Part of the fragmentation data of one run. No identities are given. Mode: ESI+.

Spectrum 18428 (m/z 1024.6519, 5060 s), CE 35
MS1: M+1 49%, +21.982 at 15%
321.9301 10
387.4669 4
436.3389 4
460.4207 9
462.5561 6
526.2255 17
548.0009 7
666.2467 20
668.6559 8
682.6583 7
684.4124 5
685.6648 39
686.5199 58
725.4396 11
763.3385 7
779.0573 7
781.7135 7
846.8008 7
847.4025 9
848.4443 12
858.6554 9
866.3040 7
893.7262 4
925.4781 5
938.6494 10
969.0652 13
980.8859 6
1007.4626 100

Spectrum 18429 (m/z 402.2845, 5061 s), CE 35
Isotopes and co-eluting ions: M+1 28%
148.0246 5
240.9006 2
353.2859 2
356.1386 12
362.0206 2
366.2438 33
384.2348 100

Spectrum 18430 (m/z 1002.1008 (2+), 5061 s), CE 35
1829.1886 7
1831.0931 21
1834.2761 15
1855.9376 8
1869.2052 54
1877.6918 12
1882.3459 8
1901.4124 14
1902.7191 51
1905.7318 7
1907.6129 40
1908.6166 7
1929.0598 17
1934.4152 27
1935.2257 9
1936.4161 32
1939.9222 28
1948.4778 100
1954.7228 20
1956.2660 11
1963.5792 10
1976.7218 31
1984.8531 40
1985.6886 40
1987.6014 6
1991.0426 12
1996.0446 33
1996.9591 30

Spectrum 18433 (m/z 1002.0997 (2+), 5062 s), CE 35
1800.6448 23
1814.3549 23
1830.6023 10
1869.7118 10
1875.0750 86
1876.5306 26
1883.1554 13
1892.9144 8
1909.6764 27
1922.6903 12
1925.6364 9
1938.7941 10
1945.2654 41
1949.8284 53
1959.4973 63
1960.3016 13
1963.9882 7
1967.1566 41
1967.9344 7
1972.5443 17
1974.8728 59
1976.0619 32
1980.5125 50
1990.4412 54
1991.6737 100
1996.6525 12
1997.3962 59
1999.5417 73

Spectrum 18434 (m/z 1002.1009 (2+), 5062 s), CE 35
1687.4578 5
1845.1927 2
1858.6663 3
1864.1337 3
1874.0043 3
1899.8956 3
1923.1366 41
1927.6844 5
1929.0031 5
1936.0499 4
1937.8772 3
1940.0046 9
1941.9183 3
1944.6121 5
1950.4144 100
1967.1755 8
1977.3783 3
1979.0740 18
1980.7106 32
1982.7058 2
1984.3328 5
1991.4666 12
1993.2961 6
1994.8508 2
1997.3695 21
1998.9104 2

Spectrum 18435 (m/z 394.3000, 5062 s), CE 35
164.8340 77
194.9484 49
196.1216 27
243.0167 32
323.2386 39
349.0787 43
360.3332 37
375.7819 69
377.1190 47
385.7038 100

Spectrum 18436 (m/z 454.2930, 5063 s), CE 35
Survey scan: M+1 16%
204.1638 3
209.0075 17
248.7998 6
280.2680 4
313.3280 92
387.2810 15
401.3588 8
406.4459 13
421.3808 5
436.3397 100
444.9360 3

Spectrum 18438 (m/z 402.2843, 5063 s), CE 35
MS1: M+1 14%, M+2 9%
130.0563 3
148.0002 7
352.8803 2
356.3181 5
366.3373 25
384.2668 100
385.0688 2

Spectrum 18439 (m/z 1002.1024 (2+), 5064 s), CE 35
964.1707 5
1861.9401 7
1876.5399 59
1884.5844 68
1890.5934 5
1903.2831 21
1911.4132 8
1928.5681 26
1929.3043 8
1932.1703 7
1935.8459 44
1944.2145 7
1947.1262 6
1947.8314 9
1951.8889 34
1953.9572 8
1964.9601 13
1966.2228 100
1966.9338 7
1968.2740 46
1972.3077 10
1974.6234 10
1980.0201 39
1985.0165 43
1990.5172 33
1991.6864 49
1993.0438 5
1999.6145 28

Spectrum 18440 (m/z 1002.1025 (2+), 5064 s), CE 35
1782.9069 8
1852.8185 6
1875.8663 67
1883.5743 27
1887.7804 47
1899.7816 19
1900.7532 25
1909.0599 28
1910.1531 16
1920.8268 25
1921.6770 11
1933.2350 20
1936.6375 19
1948.5907 23
1949.8542 21
1958.2084 100
1963.8871 6
1969.0032 9
1969.7247 7
1973.2069 14
1974.8219 21
1976.7540 24
1986.1842 31
1987.6814 35
1989.7460 7
1992.1925 16
1995.5653 9
1998.9250 18

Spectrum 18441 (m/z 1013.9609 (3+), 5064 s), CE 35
916.0515 4
1860.8767 8
1873.2805 5
1881.9557 9
1887.9984 4
1909.2062 64
1913.3871 5
1930.4070 10
1934.1588 10
1935.2003 13
1940.4283 4
1941.1448 10
1947.9768 11
1951.1566 11
1951.8446 12
1960.2384 10
1962.2211 5
1969.6307 18
1971.1853 8
1971.8650 63
1973.5834 40
1981.5203 50
1982.7970 94
1983.8883 15
1986.0344 56
1990.1677 100
1992.0149 4
1997.0123 21

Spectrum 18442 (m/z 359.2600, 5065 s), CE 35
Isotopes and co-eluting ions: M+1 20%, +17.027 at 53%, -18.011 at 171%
149.0240 3
163.2108 2
227.9827 7
302.9220 2
307.8040 2
313.2316 3
340.6866 16
341.3246 100
349.7581 6

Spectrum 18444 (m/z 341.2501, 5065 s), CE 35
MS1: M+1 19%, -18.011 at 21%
135.1073 3
205.2074 3
217.1126 3
231.2053 2
245.2337 2
247.3041 7
299.3135 2
305.2587 2
323.2546 100

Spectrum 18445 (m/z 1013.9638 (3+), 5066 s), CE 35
1761.1803 18
1849.9236 22
1853.6949 6
1856.4303 6
1880.9757 29
1882.1105 9
1894.0750 21
1910.8517 6
1919.0792 21
1931.1398 7
1938.5574 10
1948.7987 100
1953.7561 7
1957.7117 29
1958.6599 11
1962.2053 9
1964.1550 7
1969.4552 12
1971.9252 27
1978.7635 17
1980.5323 27
1983.4808 31
1987.1713 43
1991.0422 6
1992.2815 13
1993.3312 10
1996.0380 19
1996.6688 41

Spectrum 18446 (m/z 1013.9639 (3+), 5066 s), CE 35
1773.4641 3
1822.0021 4
1862.2692 4
1865.8585 4
1872.6288 13
1879.5823 16
1882.4003 16
1899.4017 2
1920.8710 2
1922.3528 12
1923.7101 4
1929.7108 2
1940.3519 4
1943.5969 4
1950.2454 3
1957.3806 4
1960.5984 8
1963.6083 61
1970.7577 12
1972.2161 13
1975.4952 5
1980.9910 6
1986.1383 12
1986.9563 4
1993.1688 26
1993.8450 17
1998.3937 25
1999.5101 100

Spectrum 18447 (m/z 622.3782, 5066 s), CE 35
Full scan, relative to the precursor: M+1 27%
227.0864 6
262.8561 5
288.7712 7
351.2828 8
357.2131 8
371.3994 9
377.2440 14
379.4031 8
407.3365 6
425.2571 100
452.3040 5
463.1226 5
473.2321 4
479.3320 7
489.3166 7
509.3292 30
539.5374 12
541.4599 17
542.2094 7
562.4907 13
572.9813 8
576.3615 15
587.0220 4
603.3683 20
604.5694 30
608.3349 11
613.0276 13
614.4719 4

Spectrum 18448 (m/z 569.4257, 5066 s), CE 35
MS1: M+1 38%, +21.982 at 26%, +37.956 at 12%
398.4192 5
402.2085 4
412.3184 100
459.2521 2
508.3760 3
523.1223 3
547.1603 10
551.6374 8
559.9095 3
560.8244 7

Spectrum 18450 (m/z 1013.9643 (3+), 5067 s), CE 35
1825.7272 2
1891.0753 11
1895.7196 3
1909.7688 6
1913.6635 5
1926.2682 4
1931.3562 6
1941.1967 8
1944.4047 4
1947.6462 2
1948.3738 4
1949.4005 3
1951.9720 100
1955.4431 6
1956.9456 2
1970.0139 14
1971.8898 7
1979.1301 22
1984.2657 4
1987.8176 8
1989.0178 22
1992.4972 5
1994.3971 17
1995.0968 14
1996.7615 19
1998.8083 3
1999.4747 30

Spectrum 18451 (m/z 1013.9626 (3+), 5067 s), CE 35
1817.8318 8
1840.3229 3
1889.7916 17
1891.2180 13
1908.0574 3
1910.1847 14
1917.6345 3
1925.9430 5
1928.4436 3
1931.4387 12
1934.1215 5
1934.8513 6
1938.1134 7
1942.3348 39
1951.9470 3
1954.2870 6
1958.0193 3
1959.5715 5
1968.7052 4
1971.4047 15
1975.2999 7
1981.3098 8
1982.4899 100
1983.4031 6
1987.0970 5
1987.9973 13
1991.9476 19
1998.9558 10

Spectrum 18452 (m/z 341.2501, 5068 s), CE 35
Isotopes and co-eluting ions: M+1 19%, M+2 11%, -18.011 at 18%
121.0591 3
231.1420 6
299.2114 6
305.3810 5
323.3388 100

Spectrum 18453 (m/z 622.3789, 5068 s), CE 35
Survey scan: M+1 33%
245.7356 19
271.2383 53
313.0771 63
363.1722 31
389.2876 35
407.4446 49
425.1723 72
427.2919 64
453.9780 75
457.3482 100
499.7471 18
510.1172 41
548.1440 77
584.9315 18
585.5591 35

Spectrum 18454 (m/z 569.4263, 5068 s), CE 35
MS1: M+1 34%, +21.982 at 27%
313.3669 3
384.2298 7
398.3466 10
412.3079 100
470.2650 2
505.4754 3
508.3533 3
525.2367 5
533.3068 2
551.0024 5
551.6442 8
552.3260 2
554.1696 3
557.4248 4
560.0507 5
560.8771 3

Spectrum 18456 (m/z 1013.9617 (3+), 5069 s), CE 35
1794.4213 16
1829.5006 8
1851.9376 7
1882.9296 56
1899.8743 5
1914.2089 5
1924.0442 11
1933.2692 8
1941.3558 9
1945.6925 4
1953.8156 9
1954.8397 15
1960.4182 12
1962.7894 4
1964.8282 14
1967.3214 4
1970.2914 6
1972.4631 8
1974.9489 6
1979.3505 33
1982.3201 5
1983.5009 5
1984.8904 40
1985.5795 5
1990.0594 100
1992.8992 15
1993.6476 10
1995.9181 5

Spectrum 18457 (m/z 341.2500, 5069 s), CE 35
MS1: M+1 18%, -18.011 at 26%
107.1438 3
121.0956 2
135.0057 6
149.0541 2
160.9637 2
168.9541 2
231.1440 2
247.2035 9
299.3326 4
305.1563 3
323.3080 100

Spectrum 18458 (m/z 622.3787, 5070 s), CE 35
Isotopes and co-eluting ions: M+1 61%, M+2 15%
273.1582 7
313.0470 24
353.3394 7
377.2723 37
381.2573 12
406.9535 34
425.2617 100
433.8598 22
442.2229 7
446.0502 13
452.3904 23
467.7173 44
496.7715 10
501.7610 17
509.2451 25
520.7595 13
538.3001 8
548.1740 12
558.6243 21
563.4476 16
565.6547 38
577.5742 9
583.8671 11
585.7970 17
603.9880 49
604.6948 34
605.4009 9
613.2685 30

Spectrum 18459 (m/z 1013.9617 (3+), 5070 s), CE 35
1815.4091 3
1825.6614 6
1874.1676 6
1912.4041 42
1925.3206 13
1930.1028 5
1931.7068 15
1933.4026 5
1937.1560 3
1948.6552 3
1951.6188 5
1957.1116 26
1960.5541 29
1964.1473 9
1966.8914 3
1969.6550 10
1972.5979 3
1976.0084 28
1978.7516 8
1980.4979 15
1983.0989 3
1986.7875 17
1988.5287 9
1993.6283 100
1996.0608 4
1997.2494 14
1998.1810 7
1999.5939 9

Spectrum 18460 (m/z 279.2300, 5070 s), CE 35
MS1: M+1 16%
94.9165 7
109.0418 9
119.9313 26
122.9685 14
125.0119 5
135.1138 5
136.9412 6
145.1238 7
150.9103 9
161.0620 6
163.1125 6
165.1330 11
166.1748 6
166.9847 6
173.1790 4
178.9535 7
187.0627 4
190.9625 5
195.1356 9
197.0489 5
204.8874 13
209.1544 15
221.2550 8
223.2459 21
233.2124 9
235.0422 6
243.2265 35
261.2164 100

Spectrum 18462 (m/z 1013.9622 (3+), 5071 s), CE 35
1784.0551 9
1785.7795 3
1801.9154 3
1863.7625 2
1873.8357 10
1894.6049 4
1914.8427 5
1923.8260 14
1930.0958 3
1930.8981 4
1935.0514 60
1945.5637 13
1948.3519 4
1951.7454 6
1954.8373 4
1956.8563 4
1968.2887 3
1970.0253 9
1970.7507 5
1974.3567 38
1980.3258 3
1984.3866 100
1985.7468 3
1993.5907 8

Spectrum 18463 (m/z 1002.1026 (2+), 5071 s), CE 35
1757.0763 2
1854.2684 4
1859.4529 12
1864.3870 4
1865.4701 3
1872.1735 5
1896.2111 6
1906.9377 3
1913.4261 2
1923.1379 8
1930.4318 5
1933.0453 19
1937.7120 7
1940.1453 7
1946.3263 7
1947.3783 5
1958.9294 3
1964.0797 10
1967.2845 6
1973.3263 4
1974.9769 3
1977.2482 14
1980.6498 14
1991.2589 44
1994.3951 10
1998.0212 100
1999.7146 3

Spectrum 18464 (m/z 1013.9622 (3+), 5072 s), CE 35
1782.3656 13
1804.7111 7
1866.8469 33
1876.6707 7
1884.5175 23
1893.5614 10
1908.2927 42
1931.1573 29
1935.4181 34
1940.6937 9
1948.9117 8
1954.2302 10
1959.2792 9
1960.0089 10
1962.9049 16
1964.6246 12
1970.8561 21
1976.5330 16
1978.0892 13
1981.2260 48
1983.2035 15
1985.2103 10
1988.2913 7
1990.2294 17
1991.2928 100
1992.6619 6
1997.0426 17
1998.9318 9

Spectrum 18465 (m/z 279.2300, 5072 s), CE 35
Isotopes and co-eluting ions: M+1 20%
80.9645 4
86.9265 3
95.0272 10
109.0176 3
119.9405 19
121.1588 6
122.9418 17
134.9478 3
137.0399 10
144.9376 3
151.0488 9
165.2002 5
165.9660 5
166.7909 5
173.0224 4
179.0361 16
183.0722 3
191.1775 3
193.0122 4
195.2059 5
205.0872 11
209.0580 8
223.1862 10
233.0896 5
234.8675 3
243.1171 17
261.1769 100
269.7685 3

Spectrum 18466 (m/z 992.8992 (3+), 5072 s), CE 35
841.8759 6
911.3928 4
912.4753 6
927.2551 5
975.7291 4
1266.3176 5
1323.0696 7
1366.6910 4
1724.9968 14
1797.0646 14
1848.0061 5
1859.7961 15
1900.6654 4
1909.2045 30
1923.4178 5
1924.7191 7
1943.4866 100
1947.1915 4
1955.2200 55
1962.5692 3
1969.0304 11
1971.7626 18
1972.5614 17
1980.0320 24
1986.0170 46
1988.9734 11
1990.1405 13
1998.7869 82

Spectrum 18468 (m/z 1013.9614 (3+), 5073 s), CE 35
1772.4960 10
1811.3268 4
1847.7460 5
1849.2045 18
1860.6028 4
1914.6702 4
1915.8785 20
1925.7092 17
1927.1344 6
1947.5323 9
1948.6381 6
1953.5865 22
1958.4481 11
1960.1864 15
1964.5785 9
1965.5721 100
1968.7792 31
1969.6243 4
1973.9493 54
1978.3639 4
1979.4000 4
1984.2579 23
1985.0983 5
1987.6549 4
1990.0714 37
1990.8417 6
1991.6534 16
1997.2029 7

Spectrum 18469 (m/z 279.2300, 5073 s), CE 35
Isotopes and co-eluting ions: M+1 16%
85.9483 6
94.8603 10
99.0231 5
109.0289 5
120.0314 24
123.1245 12
134.9135 5
136.9735 14
151.1769 7
161.0419 13
164.9719 11
165.8228 7
166.9250 14
173.1468 5
178.8803 12
181.1311 6
187.2108 11
191.1618 9
195.1339 7
201.1268 5
205.0002 16
209.0962 7
218.8735 5
221.1520 16
223.0989 14
233.0713 12
243.2480 37
261.2654 100

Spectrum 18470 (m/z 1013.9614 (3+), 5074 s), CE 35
1836.8278 20
1871.6791 7
1892.3679 12
1903.1493 20
1910.7620 35
1919.1023 6
1933.3458 17
1937.6633 5
1946.6488 7
1948.0221 10
1950.4767 19
1952.1583 26
1957.1483 13
1958.5989 6
1963.7623 28
1967.9265 7
1972.2867 5
1973.3820 9
1974.9327 48
1977.9749 17
1979.6791 15
1981.7186 7
1984.0950 7
1988.9059 15
1991.8873 13
1996.5333 100
1997.5490 28
1998.8759 10

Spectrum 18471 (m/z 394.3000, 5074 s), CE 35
121.9138 7
156.0453 17
165.0479 6
172.9899 4
228.9292 32
233.0415 11
248.3041 14
255.0361 16
280.2748 5
281.1558 4
284.7323 14
302.1479 5
335.3645 33
336.0431 10
339.7957 17
348.2737 30
350.4020 9
364.2433 7
365.8962 7
376.3618 100

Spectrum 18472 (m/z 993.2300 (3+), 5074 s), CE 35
1119.2253 6
1664.0128 4
1762.0023 20
1818.7343 6
1903.5774 5
1908.3522 4
1912.8528 3
1916.8380 7
1920.5554 8
1930.7560 28
1933.7838 7
1941.7611 11
1945.2909 18
1946.5267 100
1953.1067 9
1954.5966 11
1955.2111 31
1958.1726 17
1961.6121 7
1971.5065 85
1982.0494 9
1983.1571 40
1988.8685 4
1990.5870 17
1994.1785 20
1995.8997 9
1997.4283 49
1999.8685 12

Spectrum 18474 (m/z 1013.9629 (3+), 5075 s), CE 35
1861.4913 18
1866.0188 4
1874.3656 14
1875.0056 44
1889.1927 6
1893.6290 34
1909.2452 4
1911.5226 5
1914.4215 5
1917.6091 9
1922.4288 17
1925.1334 4
1927.8492 100
1933.8961 9
1941.2169 6
1956.8436 6
1964.6337 16
1966.9625 10
1969.8168 15
1971.6813 4
1972.8669 4
1978.3870 7
1981.2943 10
1988.3986 9
1992.2028 11
1994.6139 38
1996.9919 8
1997.8611 12

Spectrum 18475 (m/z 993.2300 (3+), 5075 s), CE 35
1183.8083 11
1266.4604 15
1779.2140 16
1871.8741 49
1900.3915 9
1906.1005 8
1920.6931 11
1928.1378 16
1931.8279 8
1935.7078 14
1945.2258 9
1949.2167 26
1966.1951 8
1973.1234 28
1975.2357 40
1977.4813 9
1979.1703 12
1980.2535 87
1981.7003 28
1982.5842 9
1983.2587 31
1987.7157 14
1989.0842 100
1990.1525 61
1992.2904 16
1996.2395 29
1997.3977 54
1998.3655 60

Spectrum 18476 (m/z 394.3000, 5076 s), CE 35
122.0302 22
184.0305 41
202.1914 7
228.2491 17
243.2025 11
249.1161 7
257.3000 20
272.2800 27
275.3291 54
277.0225 11
278.9236 13
293.2802 11
294.3304 78
297.8275 15
307.8274 32
320.1162 7
335.4003 7
341.2610 92
353.0888 43
363.0307 17
367.9971 6
376.2366 87
377.1678 51
385.0766 100

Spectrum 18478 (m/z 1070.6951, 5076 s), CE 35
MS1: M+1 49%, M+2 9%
434.6691 13
555.4396 22
696.7556 67
889.3324 84
1033.6757 100
1035.2338 17
1052.4742 60

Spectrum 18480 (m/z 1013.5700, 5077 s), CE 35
495.3356 16
536.4126 18
723.4896 34
875.5278 28
935.0140 100
940.0114 35
972.2244 16
975.3721 70
995.6244 46

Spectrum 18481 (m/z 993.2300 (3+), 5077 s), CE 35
740.5133 8
841.7883 10
911.4369 11
926.7921 13
975.5774 9
1119.4939 14
1266.3376 14
1322.8793 15
1872.5354 8
1877.5248 24
1904.9558 7
1909.8573 38
1911.2357 13
1911.9098 7
1921.5961 26
1924.7643 10
1930.8339 13
1940.5544 11
1943.4679 35
1950.7078 100
1951.8912 8
1958.3885 21
1960.4724 26
1965.6884 89
1969.6510 8
1981.7623 12
1995.1168 31
1997.0286 11

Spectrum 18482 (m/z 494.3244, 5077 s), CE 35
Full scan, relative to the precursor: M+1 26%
183.9335 18
226.1930 4
362.3985 3
375.7101 5
398.1292 7
418.9958 3
454.4344 3
458.7772 8
460.2999 3
463.1621 4
476.4644 100
483.1374 11
485.5826 5

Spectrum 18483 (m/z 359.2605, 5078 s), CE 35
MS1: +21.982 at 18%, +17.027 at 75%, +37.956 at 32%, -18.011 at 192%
227.0644 4
247.1722 2
251.2766 23
272.6962 4
310.0687 3
323.2309 4
340.6922 16
341.3247 100
342.1940 2
349.9844 5

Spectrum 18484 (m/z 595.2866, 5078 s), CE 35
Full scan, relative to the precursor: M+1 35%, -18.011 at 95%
168.2014 16
269.1506 36
307.3051 28
311.1511 14
315.1516 20
323.3328 20
324.4047 31
331.3875 28
335.3157 28
345.2792 18
361.0870 14
397.2881 20
397.9960 38
400.1195 51
445.3500 16
465.2399 14
474.0220 19
489.2581 60
506.7332 15
523.7903 18
524.9815 43
531.9647 39
534.2578 20
551.3469 27
575.8284 20
576.5101 48
577.4995 100
586.8641 38

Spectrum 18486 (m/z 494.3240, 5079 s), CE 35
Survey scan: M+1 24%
184.1240 12
369.2252 4
397.7527 2
446.7193 3
453.2603 5
458.7185 3
476.4002 100
477.2525 2

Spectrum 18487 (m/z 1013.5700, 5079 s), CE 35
683.5168 75
850.9620 73
987.9393 100

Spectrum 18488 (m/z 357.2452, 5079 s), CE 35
135.1206 3
227.0468 5
228.0305 3
265.1125 11
315.2476 3
320.9075 2
323.3622 3
341.2226 100

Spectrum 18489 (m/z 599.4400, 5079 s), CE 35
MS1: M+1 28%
221.1933 8
223.0343 6
271.2510 7
299.3720 9
327.8712 6
362.2568 7
373.0829 9
407.2487 9
412.3464 100
428.1863 11
439.5286 12
449.6579 9
456.0021 7
468.1687 16
469.3808 8
482.2182 22
497.1943 5
500.9407 6
507.5327 6
516.5317 10
526.2778 8
537.4204 18
542.3778 27
546.0830 6
554.0234 15
555.4276 8
562.9765 41
581.2072 83

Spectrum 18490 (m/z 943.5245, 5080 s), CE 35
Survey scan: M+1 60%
497.1285 21
551.4775 30
594.6392 11
642.4753 14
649.5458 13
674.4390 20
767.8748 16
777.7968 24
778.5073 25
795.1172 95
806.2261 49
813.4164 17
828.8364 70
829.8160 11
845.7756 10
847.0757 22
855.8599 10
867.4541 12
883.0003 100
890.0569 22
897.1779 12
906.7183 12
909.4819 39
924.5155 20
925.4477 49

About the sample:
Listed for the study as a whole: food metagenome, blank sample
Mass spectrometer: LTQ-FT (Thermo Fisher Scientific)
Sample: food: Natto; organism: food metagenome
Dataset: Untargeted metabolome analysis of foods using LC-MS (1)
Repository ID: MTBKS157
